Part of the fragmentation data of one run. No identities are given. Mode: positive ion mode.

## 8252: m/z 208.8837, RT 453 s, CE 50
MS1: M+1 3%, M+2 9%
50.519 : 935; 52.007 : 1000; 194.777 : 958

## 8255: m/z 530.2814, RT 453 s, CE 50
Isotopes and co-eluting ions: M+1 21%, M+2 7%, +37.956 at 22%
74.462 : 240; 87.742 : 236; 100.833 : 241; 110.071 : 1000; 120.236 : 246; 128.307 : 236; 147.780 : 271; 160.258 : 264; 216.125 : 300; 220.107 : 541

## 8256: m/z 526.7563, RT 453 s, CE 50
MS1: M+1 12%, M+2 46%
78.980 : 294; 81.331 : 347; 103.251 : 264; 122.925 : 1000; 211.187 : 364

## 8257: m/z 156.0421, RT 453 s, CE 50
89.393 : 577; 94.545 : 721; 119.216 : 581; 156.042 : 1000

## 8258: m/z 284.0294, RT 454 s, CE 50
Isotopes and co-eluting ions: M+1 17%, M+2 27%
57.420 : 867; 121.768 : 860; 122.116 : 961; 140.941 : 1000; 161.322 : 915

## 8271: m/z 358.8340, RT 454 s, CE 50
68.756 : 863; 115.813 : 842; 159.768 : 1000; 169.662 : 894; 233.740 : 935; 338.392 : 857

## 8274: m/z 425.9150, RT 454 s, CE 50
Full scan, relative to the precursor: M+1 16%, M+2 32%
74.089 : 792; 202.214 : 1000; 237.036 : 890; 257.992 : 971

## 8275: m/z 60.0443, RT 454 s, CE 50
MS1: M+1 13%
42.034 : 19; 43.018 : 337; 51.867 : 10; 53.544 : 10; 53.836 : 11; 60.044 : 1000

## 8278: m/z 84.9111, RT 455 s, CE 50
47.622 : 50; 61.791 : 39; 65.314 : 36; 66.947 : 40; 68.466 : 38; 84.911 : 1000

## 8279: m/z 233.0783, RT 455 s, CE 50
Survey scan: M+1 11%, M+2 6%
98.297 : 784; 102.181 : 1000

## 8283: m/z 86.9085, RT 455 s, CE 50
50.215 : 140; 68.802 : 143; 86.909 : 1000

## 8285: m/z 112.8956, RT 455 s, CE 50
41.999 : 197; 70.065 : 992; 96.081 : 1000; 106.051 : 207; 112.896 : 364

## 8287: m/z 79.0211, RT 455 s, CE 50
63.998 : 244; 79.021 : 1000

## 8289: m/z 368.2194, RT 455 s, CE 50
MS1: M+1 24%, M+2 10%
63.032 : 865; 63.916 : 1000; 72.405 : 863; 106.981 : 920; 289.372 : 884

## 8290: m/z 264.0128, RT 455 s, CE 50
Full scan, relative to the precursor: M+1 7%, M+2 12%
53.254 : 792; 88.301 : 783; 119.888 : 796; 199.896 : 1000

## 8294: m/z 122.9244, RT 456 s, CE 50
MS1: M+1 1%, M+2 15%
76.094 : 531; 80.050 : 308; 95.049 : 200; 122.925 : 1000

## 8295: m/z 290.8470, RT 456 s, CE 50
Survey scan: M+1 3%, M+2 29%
122.924 : 1000

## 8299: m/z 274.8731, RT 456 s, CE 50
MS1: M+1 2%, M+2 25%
67.850 : 312; 80.287 : 279; 109.975 : 310; 122.925 : 1000; 154.272 : 283; 157.127 : 278

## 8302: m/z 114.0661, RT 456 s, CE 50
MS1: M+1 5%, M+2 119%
44.049 : 788; 114.066 : 1000

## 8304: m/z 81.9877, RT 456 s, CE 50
40.961 : 1000; 43.669 : 105; 50.459 : 97; 51.957 : 107; 52.792 : 112; 63.434 : 113; 64.439 : 114

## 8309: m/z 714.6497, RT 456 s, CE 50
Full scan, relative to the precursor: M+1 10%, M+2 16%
122.925 : 1000; 124.923 : 767; 206.886 : 522; 346.083 : 459

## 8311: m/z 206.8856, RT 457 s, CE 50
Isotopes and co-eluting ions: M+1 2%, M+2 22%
122.924 : 1000

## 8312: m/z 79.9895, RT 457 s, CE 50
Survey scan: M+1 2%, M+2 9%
40.446 : 890; 41.253 : 911; 43.239 : 1000

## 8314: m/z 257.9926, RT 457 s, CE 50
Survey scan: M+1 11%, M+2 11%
53.766 : 883; 64.154 : 1000; 88.701 : 908; 89.401 : 836; 90.378 : 808; 164.730 : 866

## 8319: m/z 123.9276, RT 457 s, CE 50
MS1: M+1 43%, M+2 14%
67.794 : 953; 68.586 : 906; 81.998 : 932; 85.943 : 1000

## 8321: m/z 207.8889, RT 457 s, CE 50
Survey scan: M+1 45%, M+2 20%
53.203 : 817; 66.658 : 1000; 82.594 : 772; 100.406 : 859; 121.799 : 842

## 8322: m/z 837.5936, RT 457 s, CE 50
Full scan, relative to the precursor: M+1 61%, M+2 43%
122.925 : 1000; 194.065 : 448; 198.019 : 423; 206.886 : 713; 290.800 : 504; 290.843 : 430; 444.789 : 502

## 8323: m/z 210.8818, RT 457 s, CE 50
60.111 : 801; 79.939 : 831; 102.771 : 1000; 120.553 : 846; 130.425 : 865

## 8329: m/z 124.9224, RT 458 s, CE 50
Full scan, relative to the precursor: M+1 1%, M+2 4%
40.961 : 1000

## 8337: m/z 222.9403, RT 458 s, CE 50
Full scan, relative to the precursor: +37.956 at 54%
49.846 : 981; 61.165 : 993; 94.611 : 1000; 95.720 : 972; 146.286 : 944

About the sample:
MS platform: Thermo Orbitrap Exploris 240
Sample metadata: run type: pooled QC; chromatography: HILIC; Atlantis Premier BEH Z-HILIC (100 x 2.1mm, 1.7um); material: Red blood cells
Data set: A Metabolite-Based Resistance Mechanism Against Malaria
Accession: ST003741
